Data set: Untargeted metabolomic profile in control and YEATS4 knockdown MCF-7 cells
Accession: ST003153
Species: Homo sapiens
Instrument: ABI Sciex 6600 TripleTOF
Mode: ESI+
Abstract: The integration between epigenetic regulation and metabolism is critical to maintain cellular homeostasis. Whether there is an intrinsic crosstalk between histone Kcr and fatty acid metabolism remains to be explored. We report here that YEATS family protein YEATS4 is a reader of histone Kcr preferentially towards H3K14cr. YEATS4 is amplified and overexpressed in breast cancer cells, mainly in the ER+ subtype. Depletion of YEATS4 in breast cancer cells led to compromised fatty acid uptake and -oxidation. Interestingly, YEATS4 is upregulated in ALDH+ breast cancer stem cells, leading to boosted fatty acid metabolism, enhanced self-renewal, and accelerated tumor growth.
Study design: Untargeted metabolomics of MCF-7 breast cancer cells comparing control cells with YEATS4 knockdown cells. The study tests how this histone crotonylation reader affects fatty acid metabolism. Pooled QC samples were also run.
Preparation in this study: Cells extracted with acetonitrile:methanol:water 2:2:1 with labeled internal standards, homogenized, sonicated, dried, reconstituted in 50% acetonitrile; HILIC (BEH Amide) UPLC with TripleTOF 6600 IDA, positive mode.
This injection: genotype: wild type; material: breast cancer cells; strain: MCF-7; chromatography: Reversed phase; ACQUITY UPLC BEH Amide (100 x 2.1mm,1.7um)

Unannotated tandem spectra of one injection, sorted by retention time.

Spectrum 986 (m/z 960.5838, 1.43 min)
mz <- c(960.583, 890.708, 304.231, 298.109, 282.969, 263.331, 262.058, 250.314, 206.927, 184.080, 150.893, 148.827, 144.884, 136.062)
intensity <- c(36, 100, 9, 56, 9, 9, 18, 9, 9, 9, 9, 9, 9, 18)

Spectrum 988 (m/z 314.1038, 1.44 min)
mz <- c(178.074, 164.063, 157.080, 143.023, 141.105, 136.066, 109.104, 103.020, 97.033, 95.087, 81.073, 70.068, 69.070, 61.014)
intensity <- c(4, 10, 3, 3, 3, 100, 4, 3, 40, 3, 3, 7, 3, 4)

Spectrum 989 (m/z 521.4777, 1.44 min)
mz <- c(367.338, 349.281, 246.809, 136.067, 135.120, 123.121, 121.105, 120.859, 120.086, 119.072, 97.106, 95.087, 71.089, 62.965)
intensity <- c(67, 67, 67, 33, 67, 67, 33, 33, 33, 33, 67, 67, 100, 67)

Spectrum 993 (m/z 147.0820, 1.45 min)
mz <- c(130.045, 119.063, 102.058, 92.051, 91.057, 88.041, 87.059, 84.046, 70.032, 64.927, 60.046, 59.016, 44.051, 43.019)
intensity <- c(5, 5, 10, 2, 5, 100, 5, 3, 31, 14, 41, 2, 9, 14)

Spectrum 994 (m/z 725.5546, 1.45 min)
mz <- c(666.466, 621.686, 617.031, 584.496, 365.269, 364.279, 362.283, 361.294, 354.239, 239.801, 185.086, 184.076, 116.143, 88.042)
intensity <- c(47, 47, 31, 96, 47, 47, 93, 78, 31, 31, 31, 100, 31, 62)

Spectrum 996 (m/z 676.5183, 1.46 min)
mz <- c(676.517, 535.493, 184.080)
intensity <- c(34, 2, 100)

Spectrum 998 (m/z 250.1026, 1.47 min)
mz <- c(136.066, 119.036, 67.019)
intensity <- c(100, 3, 3)

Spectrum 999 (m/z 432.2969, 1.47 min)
mz <- c(415.276, 221.151, 184.080, 177.118, 136.069, 133.090, 131.071, 91.077, 89.061, 87.047, 79.882, 73.065, 67.054, 45.034)
intensity <- c(6, 4, 6, 24, 14, 68, 4, 3, 100, 4, 3, 3, 3, 22)

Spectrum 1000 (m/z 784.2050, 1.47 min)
mz <- c(186.083, 185.084, 184.080)
intensity <- c(2, 5, 100)

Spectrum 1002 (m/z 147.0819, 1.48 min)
mz <- c(130.040, 119.066, 113.026, 102.056, 91.057, 88.040, 87.059, 84.046, 77.040, 70.030, 64.929, 60.045, 44.052, 43.019)
intensity <- c(3, 3, 9, 10, 4, 100, 4, 3, 3, 36, 12, 31, 8, 16)

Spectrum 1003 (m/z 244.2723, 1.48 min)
mz <- c(244.270, 135.082, 130.068, 85.104, 81.069, 74.026, 71.087, 69.072, 62.062, 57.071, 45.034, 44.050, 43.055, 41.039)
intensity <- c(15, 4, 35, 35, 4, 4, 67, 4, 51, 100, 5, 36, 64, 19)

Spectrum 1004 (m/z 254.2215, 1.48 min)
mz <- c(252.212, 210.189, 182.094, 163.081, 158.082, 136.071, 123.063, 109.104, 93.075, 87.047, 73.033, 69.070, 59.049, 45.034)
intensity <- c(50, 50, 50, 50, 50, 50, 50, 50, 50, 76, 50, 76, 100, 76)
